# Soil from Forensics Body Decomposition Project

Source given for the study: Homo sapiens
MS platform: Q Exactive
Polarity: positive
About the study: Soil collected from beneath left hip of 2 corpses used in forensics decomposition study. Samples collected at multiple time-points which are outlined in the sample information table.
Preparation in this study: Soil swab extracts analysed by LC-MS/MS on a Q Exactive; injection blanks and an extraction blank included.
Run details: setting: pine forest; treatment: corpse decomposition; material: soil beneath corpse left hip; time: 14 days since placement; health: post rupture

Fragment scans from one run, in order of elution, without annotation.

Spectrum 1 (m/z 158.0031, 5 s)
125.0026 (100), 106.9922 (46), 97.0080 (34), 128.9508 (26), 113.9639 (20), 131.9742 (19), 146.9612 (18), 135.9454 (13), 153.9557 (10), 78.9976 (9), 116.0707 (8), 90.9481 (8), 125.9611 (7), 149.9848 (6), 88.9699 (5), 107.9507 (5), 114.0565 (4), 117.9611 (3)

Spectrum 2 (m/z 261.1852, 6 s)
261.1847 (100), 155.9746 (51), 177.9828 (24), 149.0235 (19), 205.1253 (11), 116.0544 (6), 137.9655 (5), 154.9679 (4), 239.9854 (3), 88.0231 (3)

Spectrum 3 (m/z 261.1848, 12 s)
261.1844 (100), 149.0232 (21), 205.1247 (6), 116.0543 (4), 120.0819 (3), 135.0458 (3)

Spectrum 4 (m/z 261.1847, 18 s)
261.1847 (100), 149.0253 (27), 205.1228 (9), 116.0543 (6), 136.0070 (3)

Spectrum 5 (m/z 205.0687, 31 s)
205.0683 (100), 120.0824 (50), 155.9789 (33), 163.9423 (28), 139.9839 (22), 84.9611 (21), 181.9536 (21), 128.9524 (20), 194.9465 (20), 166.0883 (15), 188.1310 (15), 144.1037 (15), 183.9746 (15), 146.9628 (11), 201.9488 (11), 146.9731 (10), 201.9334 (9), 135.9468 (8), 141.9795 (7), 123.9465 (7), 156.1038 (7), 120.0730 (6)

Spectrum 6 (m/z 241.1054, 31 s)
105.0338 (100), 194.9433 (96), 241.1046 (81), 217.9594 (65), 127.0518 (17), 84.9611 (14), 197.1313 (13), 218.9629 (13), 195.9451 (11), 84.0457 (7), 196.9416 (7), 236.8796 (6), 113.9648 (6), 95.0867 (6), 153.0540 (6), 212.9570 (5), 117.0559 (5), 208.8852 (5), 105.0708 (5), 231.9012 (4), 155.9761 (4), 86.0974 (4)

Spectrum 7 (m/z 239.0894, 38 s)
194.9435 (100), 217.9592 (79), 89.0603 (71), 239.0883 (57), 133.0861 (31), 84.9603 (25), 200.9208 (15), 218.9324 (12), 95.0870 (12), 193.9500 (11), 216.0570 (10), 228.9164 (9), 192.9495 (9), 216.9650 (6), 215.9210 (5), 176.9347 (5), 109.1024 (5), 105.0346 (4), 212.9554 (4), 216.9176 (4), 113.9649 (4), 81.0714 (4)

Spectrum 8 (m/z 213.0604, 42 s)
170.0560 (100), 98.0353 (55), 84.9611 (40), 142.0248 (32), 176.9384 (31), 88.0771 (16), 158.9279 (16), 204.9368 (15), 194.9491 (15), 127.0505 (13), 201.9258 (10), 95.0870 (10), 196.0378 (10), 171.0616 (8), 102.9718 (8), 183.9146 (7), 107.0866 (5), 167.0712 (5), 99.0198 (4), 96.0203 (3), 81.0711 (3)

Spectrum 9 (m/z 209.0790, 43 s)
203.9384 (100), 200.9184 (69), 186.9653 (38), 185.9274 (33), 149.0596 (33), 192.1017 (31), 209.0819 (27), 190.9369 (24), 84.9611 (20), 177.0574 (13), 151.0409 (11), 187.0307 (11), 87.0452 (6), 205.0406 (6), 204.9789 (5), 176.9818 (5), 151.1137 (5), 107.0503 (5), 119.0870 (5), 204.9410 (5), 185.9716 (5), 95.0869 (5)

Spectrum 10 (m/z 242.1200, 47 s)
105.0339 (100), 242.1175 (33), 198.0242 (14), 175.0080 (11), 219.9588 (10), 195.9458 (9), 106.0382 (9), 218.9975 (8), 220.9078 (6), 156.9961 (6), 218.9626 (6), 84.9609 (5), 109.1022 (5), 200.9209 (5), 196.9424 (4), 154.9804 (4), 123.0818 (4), 138.9856 (4), 95.0869 (4), 194.9448 (4), 95.0502 (3)

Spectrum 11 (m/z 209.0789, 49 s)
203.9384 (100), 200.9185 (58), 186.9680 (44), 192.1019 (43), 209.0819 (43), 149.0599 (30), 185.9277 (29), 190.9368 (24), 84.9603 (23), 151.0411 (16), 177.0572 (13), 150.0659 (12), 107.0508 (11), 205.0416 (11), 187.0303 (10), 121.0657 (7), 182.9103 (7), 105.0712 (6), 204.9782 (6), 185.9720 (5), 87.0454 (5), 145.0294 (5)

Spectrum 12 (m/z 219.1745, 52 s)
219.1778 (100), 196.9399 (70), 195.9433 (55), 90.9772 (42), 158.1175 (27), 194.9431 (18), 84.9612 (16), 203.1462 (14), 214.9535 (13), 174.9874 (13), 198.0040 (11), 202.1470 (10), 203.0258 (9), 140.1080 (7), 172.9551 (5), 161.0607 (4), 81.0712 (4), 161.0975 (3), 155.9764 (3), 95.0868 (3), 87.0450 (3), 172.9422 (3)

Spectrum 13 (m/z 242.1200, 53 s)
105.0350 (100), 218.9951 (26), 242.1182 (24), 156.9967 (22), 175.0075 (19), 198.0243 (14), 195.9460 (12), 196.9435 (12), 154.9810 (10), 106.0383 (10), 218.9628 (6), 219.9582 (6), 84.9608 (5), 174.9934 (5), 95.0868 (5), 203.0244 (4), 113.9653 (4), 217.9621 (4), 172.9917 (4), 220.9097 (3), 95.0500 (3), 90.9490 (3)

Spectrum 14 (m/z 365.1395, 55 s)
365.1397 (100), 140.0689 (12), 290.0239 (7), 115.3757 (6), 92.2979 (5)

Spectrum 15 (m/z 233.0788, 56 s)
158.1177 (100), 84.9602 (54), 233.0779 (47), 210.9509 (40), 99.9883 (26), 228.9645 (24), 176.9408 (23), 158.9297 (21), 117.9989 (21), 140.1088 (20), 207.0569 (19), 204.9368 (19), 88.0225 (15), 222.9459 (10), 206.9810 (8), 102.9716 (8), 224.9023 (7), 194.9490 (7), 163.0294 (6), 182.9164 (6), 211.9289 (6), 204.9185 (6)

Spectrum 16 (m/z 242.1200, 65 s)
105.0338 (100), 242.1181 (32), 220.9092 (10), 196.9438 (10), 218.9634 (10), 219.9586 (10), 195.9464 (8), 198.1144 (5), 106.0380 (4), 84.9609 (4), 194.9460 (3)

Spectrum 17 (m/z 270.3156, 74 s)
84.9613 (100), 248.9046 (63), 192.9140 (61), 246.8876 (48), 266.9174 (48), 210.9250 (41), 220.9088 (36), 186.2236 (29), 182.0556 (23), 228.9166 (19), 165.0283 (16), 200.9216 (13)

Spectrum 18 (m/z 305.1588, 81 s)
305.1574 (100), 253.8850 (4), 263.9083 (4), 111.1182 (3), 114.9291 (2), 154.0171 (2)

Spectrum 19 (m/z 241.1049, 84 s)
105.0338 (100), 194.9436 (83), 217.9628 (51), 241.1044 (32), 218.9627 (13), 195.9460 (11), 196.9433 (8), 176.9342 (7), 155.9754 (4), 111.0821 (4), 81.0712 (4), 93.0709 (3), 212.9561 (3), 218.9330 (3)

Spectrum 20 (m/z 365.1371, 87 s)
365.1376 (100), 280.0169 (34), 262.0054 (21), 314.8931 (11), 90.9778 (9), 140.0691 (8), 321.1263 (7), 292.9230 (7), 123.9211 (6)

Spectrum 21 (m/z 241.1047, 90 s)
105.0338 (100), 194.9434 (56), 241.1083 (52), 217.9628 (39), 195.9461 (11), 196.9440 (9), 219.9578 (7), 84.9608 (4), 218.9624 (4), 176.9350 (4), 212.9566 (4), 106.0381 (3), 95.0868 (3)

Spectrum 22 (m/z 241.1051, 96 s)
105.0338 (100), 241.1044 (89), 194.9434 (61), 217.9595 (54), 218.9632 (11), 195.9464 (9), 219.9590 (8), 95.0867 (5), 196.9426 (5), 84.9610 (4), 212.9565 (4), 95.0505 (4), 201.0454 (3)

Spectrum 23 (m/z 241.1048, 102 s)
241.1042 (100), 105.0338 (58), 194.9433 (33), 217.9593 (25), 217.0414 (17), 197.0288 (15), 199.0274 (10), 116.9679 (9), 218.0449 (9), 81.0712 (8), 201.0241 (7), 219.0354 (6), 235.0534 (5), 196.9430 (5), 195.0153 (5), 217.0188 (3), 195.9461 (3), 218.9623 (3), 201.0450 (3), 236.0553 (2), 200.0325 (2), 212.9565 (2)

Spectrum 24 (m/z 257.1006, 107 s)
257.0994 (100), 140.0682 (82), 234.9555 (48), 84.9611 (14), 194.9463 (13), 217.9625 (13), 200.9214 (12), 235.0529 (11), 228.9159 (6), 252.9206 (6), 217.0410 (6), 252.9646 (5), 216.0572 (4), 137.0610 (4), 223.0986 (4), 217.0202 (4), 95.0500 (4), 125.0974 (4), 141.0725 (3), 81.0707 (3), 105.9081 (3), 139.0769 (3)

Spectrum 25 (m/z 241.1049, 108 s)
105.0338 (100), 241.1045 (92), 194.9433 (54), 217.9592 (39), 197.1280 (16), 201.0461 (16), 123.0809 (13), 86.0978 (12), 195.9464 (10), 218.9626 (9), 132.1034 (8), 84.0457 (8), 219.9561 (8), 105.0714 (7), 219.0563 (4), 196.9427 (4), 81.0711 (4), 176.9353 (4), 95.0868 (4), 95.0502 (3), 129.0663 (3), 106.0381 (3)

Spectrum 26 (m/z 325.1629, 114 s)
325.1675 (100), 307.1574 (18), 89.0607 (7), 307.1234 (4), 160.1281 (4), 176.2001 (4), 98.9859 (3)

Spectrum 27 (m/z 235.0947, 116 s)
213.9225 (100), 86.0970 (97), 235.0934 (47), 183.9147 (25), 177.0550 (23), 117.9992 (23), 99.9874 (22), 201.9229 (19), 231.9366 (16), 203.9410 (13), 84.9610 (13), 177.0924 (10), 207.0560 (9), 219.9350 (9), 179.1083 (6), 206.9810 (6), 212.9675 (5), 211.9870 (5), 172.1357 (5), 229.9964 (4), 131.0865 (4), 81.0711 (4)

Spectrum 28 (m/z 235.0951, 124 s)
213.9228 (100), 235.0940 (56), 201.9226 (27), 99.9886 (26), 177.0550 (25), 117.9980 (23), 183.9118 (22), 231.9368 (19), 84.9611 (16), 203.9411 (15), 207.0565 (13), 206.9813 (12), 219.9363 (6), 177.0928 (6), 179.1084 (6), 175.0768 (6), 188.9702 (6), 90.9779 (6), 136.0094 (5), 212.9663 (4), 131.0865 (4), 189.0456 (4)

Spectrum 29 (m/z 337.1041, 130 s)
137.0473 (100), 296.1534 (87), 315.8890 (35), 123.0973 (21)

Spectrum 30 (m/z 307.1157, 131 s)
307.1196 (100), 121.0664 (15), 228.0293 (6), 289.1458 (5), 187.1508 (5), 162.0235 (3), 107.0870 (3), 112.9714 (3), 120.0820 (3)

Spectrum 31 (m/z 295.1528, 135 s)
295.1572 (100), 231.0538 (53), 249.0645 (29), 213.0465 (12), 232.9284 (10), 250.9418 (8), 272.9247 (5), 254.9125 (4), 231.0334 (3), 232.0607 (3), 244.8886 (3), 213.1155 (3), 250.0710 (3), 161.0618 (2), 254.1433 (2), 84.9608 (2), 255.0363 (2), 277.1473 (2), 279.1255 (2), 278.1796 (2), 119.0866 (2), 161.0982 (2)

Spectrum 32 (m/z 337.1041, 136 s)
333.0171 (100), 315.0073 (84), 137.0474 (45), 140.0698 (32), 149.0719 (16), 296.1520 (15), 305.0264 (14), 153.0421 (13), 152.0577 (11), 220.1460 (9), 321.1729 (9), 177.9697 (8), 319.1534 (8), 315.8889 (8), 121.1021 (8), 180.1652 (7), 135.1199 (7)

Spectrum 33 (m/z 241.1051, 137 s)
241.1045 (100), 105.0338 (64), 194.9433 (15), 217.9594 (13), 235.0798 (7), 231.0575 (6), 161.0980 (5), 95.0869 (5), 179.1091 (4), 121.1025 (4), 224.1307 (3), 83.0866 (2), 207.1044 (2), 131.0867 (2), 123.0812 (2), 95.0506 (2)

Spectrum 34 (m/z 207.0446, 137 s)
161.0120 (100), 179.0226 (28), 143.0014 (22), 120.0809 (17), 149.0598 (9), 84.9602 (7), 166.0858 (5), 162.0159 (5), 203.0590 (5), 184.0280 (5), 184.9690 (5)

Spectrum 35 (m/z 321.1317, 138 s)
321.1306 (100), 277.0815 (8), 253.0394 (8), 231.0562 (6), 305.1393 (5), 137.0471 (3), 93.0712 (3), 304.1945 (2), 136.0632 (2), 278.0834 (2), 121.0664 (2), 268.7701 (2), 187.1126 (2), 202.1981 (2)

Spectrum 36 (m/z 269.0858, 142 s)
252.0587 (100), 140.0681 (44), 247.0262 (39), 152.0086 (12), 186.2219 (12), 253.0619 (11), 144.0671 (7), 252.0350 (6), 251.1303 (6), 183.0773 (5), 94.0279 (5), 177.9882 (5), 224.0307 (5), 81.0710 (4), 229.0182 (4), 95.0866 (4)

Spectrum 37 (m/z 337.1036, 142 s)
149.0722 (100), 153.0425 (57), 167.0695 (44), 315.8859 (38), 296.1543 (36), 121.1023 (32), 137.0467 (31), 99.0819 (30), 164.1533 (28), 105.8983 (27)

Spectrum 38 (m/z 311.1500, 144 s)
120.0809 (100), 311.1511 (34), 166.0887 (7), 288.9320 (6), 230.1429 (6), 175.0774 (5), 189.1156 (4), 248.9048 (4), 148.0886 (4), 84.9609 (4), 283.0863 (4)

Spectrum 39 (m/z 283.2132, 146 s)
112.0872 (100), 156.0114 (41), 283.2126 (35), 261.1055 (15), 108.0448 (14), 89.0602 (13), 259.0892 (10), 113.0917 (7), 93.0714 (6), 243.0922 (4), 152.0581 (3), 92.0506 (3), 109.0658 (3), 81.0711 (3)

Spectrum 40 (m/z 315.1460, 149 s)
133.0668 (100), 134.0702 (11), 270.2114 (11), 149.0620 (8), 129.0566 (5), 130.1246 (4)

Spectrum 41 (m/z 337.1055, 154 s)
149.0711 (100), 290.1787 (19), 296.1551 (10), 272.1669 (10), 136.0773 (8), 320.1906 (7), 291.1821 (7), 319.1560 (7), 185.8058 (6), 95.0867 (6), 316.3759 (6), 120.0822 (5), 160.0102 (5), 109.8430 (5), 85.0298 (5)

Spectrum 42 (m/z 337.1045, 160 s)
149.0727 (100), 296.1544 (31), 319.1567 (18), 279.1030 (17), 251.0605 (12), 172.1348 (11), 239.2358 (11), 173.9784 (10), 319.1969 (10), 303.1262 (10), 147.9233 (10), 230.1598 (9), 121.1019 (9)

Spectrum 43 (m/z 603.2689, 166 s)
415.1635 (100), 245.0694 (73), 263.0799 (48), 416.1667 (25), 227.0583 (11), 246.0724 (8), 264.0842 (5), 417.1688 (4)

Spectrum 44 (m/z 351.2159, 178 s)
351.2210 (100), 335.2326 (71), 230.1404 (23), 317.2273 (9), 335.1943 (5), 333.2085 (5), 90.9779 (4), 124.0881 (4), 217.0834 (4), 135.0820 (4), 333.1735 (3), 304.1985 (3), 105.0710 (3), 95.0867 (3), 145.1023 (3), 151.1130 (3), 123.0817 (2), 139.1128 (2), 133.1022 (2), 81.0707 (2), 235.0978 (2), 91.0555 (2)

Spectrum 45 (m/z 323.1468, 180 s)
323.1468 (100), 301.0956 (27), 283.0854 (10), 302.1049 (3), 289.1841 (2), 257.1102 (2), 81.0713 (2), 306.2113 (2), 95.0868 (2), 149.0978 (2), 249.1136 (2), 301.0644 (2), 307.1949 (2), 109.0664 (2), 305.1799 (2), 135.0821 (2), 319.1122 (2), 239.0990 (2), 97.0658 (1), 95.0505 (1), 287.1684 (1), 137.0975 (1)

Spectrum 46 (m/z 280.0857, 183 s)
257.0694 (100), 275.0800 (46), 239.0590 (20), 258.0730 (13), 149.0253 (7), 276.0844 (6), 135.0823 (6), 257.0443 (5), 221.0482 (5), 263.1672 (5), 107.0870 (5), 262.1846 (4), 95.0868 (4), 240.0670 (4), 263.0438 (3), 213.0830 (3)

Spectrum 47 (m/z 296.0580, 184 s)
273.0417 (100), 255.0312 (38), 237.0208 (22), 232.9278 (18), 274.0444 (14), 250.9393 (13), 133.0648 (11), 219.0106 (10), 257.0736 (10), 227.0372 (9), 81.0713 (6), 93.0713 (5), 107.0872 (5), 204.9362 (5), 275.0839 (5), 84.9610 (5), 275.0486 (4), 256.0359 (4), 95.0866 (4)

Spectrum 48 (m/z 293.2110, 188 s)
105.0702 (100), 95.0860 (79), 275.2005 (67), 151.1117 (63), 81.0705 (55), 93.0704 (48), 276.2032 (48), 101.0601 (46), 109.1028 (44), 234.1852 (41), 277.2171 (40), 107.0871 (36), 121.1029 (35), 95.0496 (34), 137.0979 (32), 97.0651 (30), 149.0962 (30), 119.0859 (30), 165.1296 (27), 85.0662 (26), 135.1169 (26), 91.0557 (26)

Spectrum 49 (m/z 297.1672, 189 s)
275.0574 (100), 297.1674 (56), 201.0210 (15), 257.0469 (13), 276.0605 (12), 239.0362 (8), 250.9391 (7), 293.0684 (6), 279.1620 (6), 95.0870 (5), 275.0294 (5), 232.9322 (5), 281.0738 (4), 81.0713 (4), 133.0664 (4), 105.0711 (4), 111.0821 (4)

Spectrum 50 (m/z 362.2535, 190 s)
144.1383 (100), 299.0799 (78), 188.1281 (60), 184.1332 (59), 317.0905 (55), 170.1175 (53), 109.1028 (45), 202.1436 (37), 281.0695 (25), 255.0905 (17), 166.1250 (14), 81.0713 (14), 116.1074 (13), 153.0911 (13), 152.1092 (13), 87.0447 (12), 362.2559 (11), 95.0869 (11), 139.1119 (11), 149.0253 (10), 318.0952 (10), 275.2008 (10)

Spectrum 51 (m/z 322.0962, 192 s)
299.0798 (100), 317.0904 (82), 281.0691 (48), 255.0900 (35), 259.0850 (34), 277.0955 (26), 300.0833 (18), 120.0809 (17), 318.0937 (17), 273.1001 (13), 306.2114 (12), 241.0788 (12), 305.1788 (10), 253.0741 (9), 237.0834 (8), 282.0729 (7), 305.2233 (7), 299.0486 (6), 263.0640 (5), 287.1680 (5), 258.1536 (4), 304.1941 (4)

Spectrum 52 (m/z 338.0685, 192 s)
297.0415 (100), 315.0521 (81), 298.0450 (22), 279.0310 (20), 275.0579 (20), 299.0852 (15), 316.0551 (15), 317.0964 (13), 269.0515 (8), 271.0670 (8), 317.0582 (7), 297.0105 (6), 81.0712 (6), 149.0733 (6), 281.0742 (6), 296.1539 (5), 205.0331 (5), 315.0189 (4), 299.0513 (4), 321.1726 (3), 338.0728 (3), 95.0866 (3)

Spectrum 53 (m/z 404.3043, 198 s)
144.1382 (100), 118.0501 (49), 404.3076 (19), 184.1358 (14), 130.1243 (12), 258.1740 (12), 109.1027 (9), 386.2914 (9), 369.2705 (9), 276.1854 (8), 277.2203 (8), 198.1518 (8), 145.1432 (8), 200.1676 (7), 142.1609 (7), 182.1568 (7), 290.2018 (6), 116.1087 (5), 166.1242 (5), 125.0968 (4)

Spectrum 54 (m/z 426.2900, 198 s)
426.2851 (100), 283.1513 (24), 140.0681 (12), 298.1670 (7), 103.0770 (6), 284.1595 (4), 385.1961 (2), 117.0927 (2), 297.3645 (1), 93.0714 (1), 81.0713 (1), 167.0565 (1), 95.0867 (1), 137.0975 (1)

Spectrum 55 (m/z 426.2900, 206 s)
426.2848 (100), 140.0682 (45), 269.1358 (27), 284.1471 (7), 409.2628 (3), 270.1441 (3), 116.0721 (3), 298.1677 (1)

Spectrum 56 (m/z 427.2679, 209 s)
427.2661 (100), 255.1242 (1), 284.1517 (1), 140.0699 (1), 116.0722 (1), 197.0798 (1), 269.1389 (1)

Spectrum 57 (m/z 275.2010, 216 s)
275.2050 (100), 119.0858 (28), 133.1012 (25), 105.0703 (25), 95.0860 (23), 147.1166 (22), 175.1116 (22), 121.1014 (21), 107.0871 (21), 93.0704 (21), 81.0705 (21), 257.1905 (19), 145.1017 (15), 123.0810 (15), 109.1015 (15), 135.1185 (14), 91.0556 (14), 99.9885 (13), 173.1348 (12), 131.0872 (12), 159.1192 (11), 79.0555 (11)

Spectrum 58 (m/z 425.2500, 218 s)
425.2515 (100), 140.0701 (4), 270.1366 (2), 81.0713 (1), 269.1375 (1), 167.0576 (1), 385.1957 (1), 407.2485 (1), 109.1026 (1), 403.2061 (1), 90.9780 (1), 83.0867 (1)

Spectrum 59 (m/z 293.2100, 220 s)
277.2162 (100), 275.2003 (77), 81.0704 (70), 95.0860 (65), 107.0859 (63), 93.0714 (50), 109.1015 (48), 105.0714 (45), 133.1012 (45), 119.0872 (44), 95.0496 (43), 83.0861 (42), 121.1015 (42), 151.1118 (42), 123.0807 (41), 79.0548 (40), 135.1186 (40), 179.1428 (39), 125.0978 (34), 147.1169 (33), 97.1016 (32), 91.0547 (31)

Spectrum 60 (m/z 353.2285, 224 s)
230.1397 (100), 95.0869 (25), 334.2417 (22), 81.0711 (21), 335.2248 (21), 124.0884 (19), 317.2160 (17), 148.0888 (17), 107.0871 (16), 93.0712 (16), 195.1023 (15), 308.9050 (15), 121.1026 (15), 133.1029 (14), 131.0867 (13), 319.2287 (12)

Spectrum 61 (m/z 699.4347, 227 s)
369.1944 (100), 387.2051 (36), 370.1974 (21), 351.1835 (14), 269.1105 (14), 699.4372 (10), 229.0742 (10), 388.2089 (9), 333.1734 (7), 247.0852 (6), 369.1505 (5), 287.1156 (4)

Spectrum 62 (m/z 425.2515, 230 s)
425.2511 (100), 140.0681 (4), 269.1363 (3), 299.1470 (2), 255.1196 (2), 295.1530 (2), 130.0517 (1), 325.1693 (1), 148.0624 (1), 95.0871 (1), 167.0575 (1), 245.0505 (1), 81.0710 (1), 407.2446 (1)

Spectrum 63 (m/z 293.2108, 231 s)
275.2003 (100), 277.2156 (68), 81.0705 (67), 95.0860 (60), 93.0703 (51), 109.1027 (42), 107.0858 (41), 151.1117 (41), 121.1014 (41), 119.0857 (37), 133.1012 (37), 137.0961 (36), 105.0702 (35), 79.0556 (33), 83.0861 (32), 163.1117 (32), 147.1168 (30), 91.0547 (30), 135.1168 (29), 109.0651 (29), 125.0962 (29), 95.0496 (28)
